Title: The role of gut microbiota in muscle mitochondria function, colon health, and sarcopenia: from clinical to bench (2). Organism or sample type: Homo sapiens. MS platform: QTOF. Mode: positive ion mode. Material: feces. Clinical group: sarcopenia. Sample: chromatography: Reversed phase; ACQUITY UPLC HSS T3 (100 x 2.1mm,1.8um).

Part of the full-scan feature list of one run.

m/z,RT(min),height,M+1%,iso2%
293.211,6.05,3.3e2,-,-
421.153,6.06,5.2e2,-,-
274.145,6.06,4.2e2,-,-
95.085,6.06,3.8e2,-,-
333.203,6.06,3.7e2,-,-
328.248,6.06,3.7e2,-,-
240.987,6.06,3.2e2,-,-
363.190,6.07,4.8e2,-,-
263.162,6.07,4.4e2,-,-
279.157,6.07,3.7e2,-,-
321.168,6.07,2.9e2,-,-
283.190,6.08,4.0e2,-,-
594.332,6.08,3.0e2,-,-
186.119,6.08,2.4e2,-,-
187.064,6.09,3.1e2,-,-
604.322,6.12,1.5e3,32,-
619.311,6.12,1.4e3,34,-
246.136,6.12,9.8e2,-,-
247.143,6.12,6.9e2,-,-
374.170,6.12,5.6e2,-,-
325.150,6.12,4.5e2,-,-
339.109,6.13,1.1e3,-,-
317.149,6.13,7.7e2,-,-
283.144,6.13,4.4e2,-,-
378.260,6.14,3.7e2,-,-
385.342,6.15,6.3e2,-,-
257.164,6.15,6.1e2,-,-
421.305,6.15,3.6e2,-,-
363.190,6.15,4.2e2,-,-
300.159,6.17,6.9e2,-,-
247.086,6.17,6.9e2,-,-
298.144,6.17,6.7e2,-,-
347.142,6.17,5.9e2,-,-
718.358,6.20,5.6e2,-,-
620.313,6.20,3.6e2,-,-
527.271,6.20,1.1e3,-,-
325.151,6.20,3.3e2,-,-
635.340,6.21,1.5e3,30,-
613.296,6.21,3.1e2,-,-
303.111,6.22,1.2e3,-,-
539.225,6.22,9.8e2,34,-
1055.457,6.22,9.1e2,53,-
555.196,6.22,4.5e2,-,-
243.099,6.23,1.2e3,-,-
613.229,6.23,3.8e2,-,-
589.299,6.24,8.4e2,-,-
590.307,6.24,5.6e2,-,-
89.060,6.24,5.1e2,-,-
222.170,6.24,6.6e2,-,-
145.123,6.24,3.4e2,-,-
250.112,6.26,9.7e2,-,-
318.228,6.26,4.1e2,-,-
309.204,6.26,3.2e2,-,-
305.172,6.26,2.7e2,-,-
393.181,6.27,1.0e3,-,-
421.154,6.27,7.1e2,-,-
287.138,6.27,4.2e2,-,-
228.196,6.27,3.3e2,-,-
439.211,6.28,7.0e2,-,-
457.221,6.28,6.1e2,-,-
441.226,6.28,5.0e2,-,-
597.236,6.29,7.7e2,-,-
377.152,6.30,1.1e3,-,-
192.080,6.30,9.7e2,-,-
997.413,6.30,8.2e2,56,43
180.081,6.30,4.1e2,-,-
171.069,6.30,3.9e2,-,-
445.151,6.31,1.3e3,-,-
235.098,6.31,7.8e2,-,-
461.124,6.31,4.8e2,-,-
845.329,6.31,4.8e2,-,-
447.148,6.31,4.4e2,-,-
370.306,6.33,2.5e2,-,-
393.181,6.35,1.4e3,34,-
287.139,6.36,4.8e2,-,-
104.993,6.36,3.7e2,-,-
227.164,6.37,3.1e2,-,-
457.222,6.38,4.9e2,-,-
230.248,6.39,9.1e2,-,-
309.205,6.40,8.2e2,-,-
260.259,6.40,6.7e2,-,-
287.221,6.40,6.2e2,-,-
607.310,6.40,6.1e2,-,-
323.183,6.40,4.4e2,-,-
269.211,6.41,6.2e2,-,-
370.305,6.41,3.2e2,-,-
283.189,6.41,3.1e2,-,-
408.358,6.42,7.8e2,-,-
94.041,6.42,4.7e2,-,-
130.159,6.42,3.1e2,-,-
265.179,6.43,5.0e2,-,-
319.165,6.43,3.6e2,-,-
365.193,6.43,3.0e2,-,-
439.164,6.43,2.6e2,-,-
611.282,6.44,5.5e2,-,-
605.295,6.44,5.2e2,-,-
349.198,6.44,3.6e2,-,-
588.290,6.44,3.3e2,-,-
209.153,6.44,3.0e2,-,-
741.325,6.45,1.6e3,41,40
